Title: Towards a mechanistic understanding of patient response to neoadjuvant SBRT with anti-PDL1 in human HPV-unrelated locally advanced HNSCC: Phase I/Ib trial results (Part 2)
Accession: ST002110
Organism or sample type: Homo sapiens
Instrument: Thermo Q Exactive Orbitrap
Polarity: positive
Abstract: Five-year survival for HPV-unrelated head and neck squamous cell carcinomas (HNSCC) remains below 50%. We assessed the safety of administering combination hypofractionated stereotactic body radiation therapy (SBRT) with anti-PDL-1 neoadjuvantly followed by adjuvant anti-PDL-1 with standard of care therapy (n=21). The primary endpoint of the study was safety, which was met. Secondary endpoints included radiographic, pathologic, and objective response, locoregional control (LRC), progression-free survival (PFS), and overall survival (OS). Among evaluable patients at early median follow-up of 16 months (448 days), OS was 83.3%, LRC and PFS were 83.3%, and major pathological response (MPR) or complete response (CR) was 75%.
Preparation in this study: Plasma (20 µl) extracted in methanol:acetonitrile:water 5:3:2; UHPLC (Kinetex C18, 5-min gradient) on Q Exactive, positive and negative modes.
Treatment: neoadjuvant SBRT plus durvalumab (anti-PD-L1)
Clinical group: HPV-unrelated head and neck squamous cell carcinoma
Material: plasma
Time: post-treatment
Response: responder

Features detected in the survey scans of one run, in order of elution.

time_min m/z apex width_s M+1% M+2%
1.29 99.055 6.6e4 47 - -
1.29 336.018 5.9e4 42 - -
1.29 135.970 5.7e4 50 - -
1.29 127.972 5.5e4 50 - -
1.29 157.994 3.7e4 2 - -
1.29 116.524 3.4e4 8 - -
1.29 124.977 3.0e4 16 - -
1.29 124.039 2.8e4 12 - -
1.29 85.028 2.8e4 5 - -
1.29 213.185 2.3e4 11 - -
1.30 129.055 2.6e4 9 - -
1.31 179.093 3.6e4 28 - -
1.31 123.117 2.1e4 2 - -
1.31 101.011 3.6e4 2 - -
1.31 136.925 2.5e4 9 - -
1.32 126.103 1.0e5 19 - -
1.32 103.087 5.9e4 28 - -
1.32 127.075 5.3e4 6 - -
1.32 99.014 4.5e4 4 - -
1.32 142.098 2.6e4 10 - -
1.32 159.006 2.3e4 9 - -
1.32 137.079 2.5e4 3 - -
1.32 165.091 2.2e4 3 - -
1.33 351.020 4.6e4 7 - -
1.33 214.988 2.9e4 16 - -
1.34 142.967 4.3e4 44 - -
1.34 345.018 2.6e4 7 - -
1.34 166.004 2.5e4 5 - -
1.34 241.216 2.4e4 9 - -
1.34 130.008 2.8e5 47 - -
1.34 152.939 1.5e5 35 - -
1.34 357.008 7.5e4 11 - -
1.34 128.019 5.5e4 33 - -
1.34 111.968 4.7e4 34 - -
1.34 154.936 4.6e4 35 - -
1.34 339.011 4.3e4 39 - -
1.34 353.045 4.1e4 36 - -
1.34 352.045 3.9e4 41 - -
1.34 117.980 3.1e4 17 - -
1.34 237.945 3.1e4 15 - -
1.34 323.885 3.0e4 8 - -
1.34 238.952 2.9e4 3 - -
1.34 368.996 2.6e4 1 - -
1.34 137.964 2.6e4 9 - -
1.34 70.492 2.5e4 8 - -
1.34 124.097 2.4e4 2 - -
1.34 236.947 2.4e4 4 - -
1.34 176.055 2.3e4 3 - -
1.34 168.123 2.0e4 3 - -
1.35 108.067 2.0e4 3 - -
1.36 359.007 4.3e4 19 - -
1.36 167.963 3.5e4 12 - -
1.36 139.112 3.0e4 5 - -
1.36 110.060 2.2e4 8 - -
1.37 109.515 1.1e5 30 - -
1.37 149.953 8.7e4 11 - -
1.37 288.004 2.5e4 6 - -
1.37 193.999 2.4e4 6 - -
1.37 353.009 2.2e4 3 - -
1.37 187.931 2.0e4 3 - -
1.38 116.082 2.8e4 8 - -
1.38 390.987 2.4e4 5 - -
1.38 157.122 2.2e4 2 - -
1.38 392.985 2.0e4 3 - -
1.38 111.080 1.9e4 4 - -
1.38 192.976 8.8e4 12 - -
1.38 149.940 7.1e4 28 - -
1.38 125.964 5.8e4 55 - -
1.38 140.082 5.4e4 18 - -
1.38 136.062 4.9e4 28 - -
1.38 180.950 3.0e4 11 - -
1.38 384.994 2.9e4 5 - -
1.38 95.044 2.9e4 4 - -
1.38 124.097 2.6e4 2 - -
1.38 229.011 2.5e4 6 - -
1.38 197.153 2.2e4 6 - -
1.39 130.966 1.2e5 35 - -
1.39 291.950 4.1e4 47 - -
1.39 303.921 3.8e4 38 - -
1.39 91.050 2.4e4 11 - -
1.39 193.989 2.4e4 7 - -
1.39 171.138 2.4e4 10 - -
1.40 185.154 2.3e4 6 - -
1.40 131.974 1.9e5 33 - -
1.40 158.972 4.7e4 38 - -
1.40 118.978 4.4e4 36 - -
1.40 125.060 3.0e4 15 - -
1.41 151.950 5.2e4 11 - -
1.41 115.954 4.6e4 35 - -
1.41 123.080 3.3e4 7 - -
1.41 153.948 3.0e4 11 - -
1.41 169.960 2.3e4 3 - -
1.41 137.079 2.2e4 3 - -
1.41 139.039 2.0e4 4 - -
1.41 110.060 2.0e4 5 - -
1.41 108.517 2.7e5 45 - -
1.41 159.969 2.1e5 28 - -
1.41 161.969 2.1e5 52 - -
1.41 190.979 1.5e5 13 - -
1.41 162.998 1.2e5 19 - -
1.41 176.972 1.0e5 33 - -
1.41 190.993 8.5e4 19 - -
1.41 163.965 7.9e4 44 - -
1.41 140.962 6.6e4 56 - -
1.41 132.035 4.1e4 7 - -
1.41 88.023 3.2e4 16 - -
1.41 85.028 1.8e4 3 - -
1.42 116.972 2.7e5 52 - -
1.42 118.967 1.2e5 52 - -
1.42 97.514 7.0e4 27 - -
1.42 194.975 6.9e4 11 - -
1.42 153.998 6.2e4 12 - -
1.42 99.014 5.9e4 8 - -
1.42 153.936 4.6e4 26 - -
1.42 97.040 3.8e4 34 - -
1.42 151.075 2.9e4 15 - -
1.42 631.803 2.8e4 5 - -
1.42 227.200 2.7e4 11 - -
1.42 181.993 2.7e4 5 - -
1.42 369.351 2.4e4 3 - -
1.43 195.138 2.5e4 2 - -
1.43 182.947 3.2e4 10 - -
1.43 102.536 2.3e4 4 - -
1.43 209.153 2.3e4 4 - -
1.45 87.004 2.7e4 3 - -
1.45 159.006 2.3e4 3 - -
1.45 148.977 9.7e4 29 - -
1.45 148.097 7.3e4 16 - -
1.45 141.979 4.0e4 16 - -
1.45 153.033 3.5e4 16 - -
1.45 229.012 3.1e4 2 - -
1.45 101.079 3.1e4 16 - -
1.45 159.084 3.0e4 16 - -
1.45 145.097 2.4e4 4 - -
1.45 122.096 2.0e4 6 - -
1.46 159.113 3.8e4 15 - -
1.46 77.999 2.8e4 9 - -
1.46 102.508 2.6e4 4 - -
1.46 486.960 2.4e4 5 - -
1.46 157.122 2.1e4 4 - -
1.46 160.097 2.2e4 3 - -
1.47 86.096 2.8e5 17 - -
1.47 125.107 1.7e5 16 - -
1.47 145.134 8.5e4 13 - -
1.47 117.102 7.0e4 15 - -
1.47 120.102 4.7e4 12 - -
1.47 127.075 4.7e4 9 - -
1.47 160.133 4.6e4 15 - -
1.47 141.102 4.3e4 19 - -
1.47 371.000 3.6e4 15 - -
1.47 133.097 3.3e4 12 - -
1.48 116.524 3.3e4 4 - -
1.48 115.039 2.5e4 7 - -
1.49 116.966 3.1e4 13 - -
1.49 157.097 3.0e4 6 - -
1.49 123.117 2.6e4 9 - -
1.49 91.054 1.9e4 3 - -
1.49 210.024 8.7e4 16 - -
1.49 169.997 2.4e4 13 - -
1.50 101.509 9.0e4 46 - -
1.50 229.055 4.5e4 12 - -
1.50 101.011 4.3e4 5 - -
1.50 192.065 4.0e4 7 - -
1.50 69.070 3.2e4 19 - -
1.50 130.123 2.8e4 16 - -
1.50 195.138 2.4e4 5 - -
1.50 288.004 2.0e4 3 - -
1.51 117.970 1.9e5 47 - -
1.51 209.092 1.4e5 9 - -
1.51 167.977 5.3e4 18 - -
1.51 114.964 2.9e4 11 - -
1.51 159.102 2.6e4 4 - -
1.51 144.043 2.5e4 8 - -
1.51 85.028 2.3e4 3 - -
1.51 180.034 2.3e4 4 - -
1.51 224.039 2.1e4 3 - -
1.51 126.055 2.7e4 15 - -
1.51 172.169 2.2e4 6 - -
1.51 136.925 2.1e4 1 - -
1.52 132.035 3.0e4 2 - -
1.53 222.081 2.6e4 10 - -
1.54 133.930 1.1e5 51 - -
1.54 149.060 7.7e4 22 - -
1.54 162.149 6.7e4 13 - -
1.54 111.055 4.4e4 55 - -
1.54 103.054 3.7e4 13 - -
1.54 187.931 3.3e4 7 - -
1.54 131.049 3.1e4 5 - -
1.54 331.045 2.9e4 5 - -
1.54 174.112 2.9e4 11 - -
1.54 208.039 2.8e4 8 - -
1.54 124.097 2.8e4 8 - -
1.54 193.989 2.6e4 6 - -
1.54 97.065 2.4e4 2 - -
1.54 134.928 8.4e4 48 - -
1.54 143.118 8.2e4 16 - -
1.54 325.220 3.1e4 4 - -
1.54 326.936 2.7e4 4 - -
1.54 214.988 2.7e4 5 - -
1.55 151.941 1.1e5 47 - -
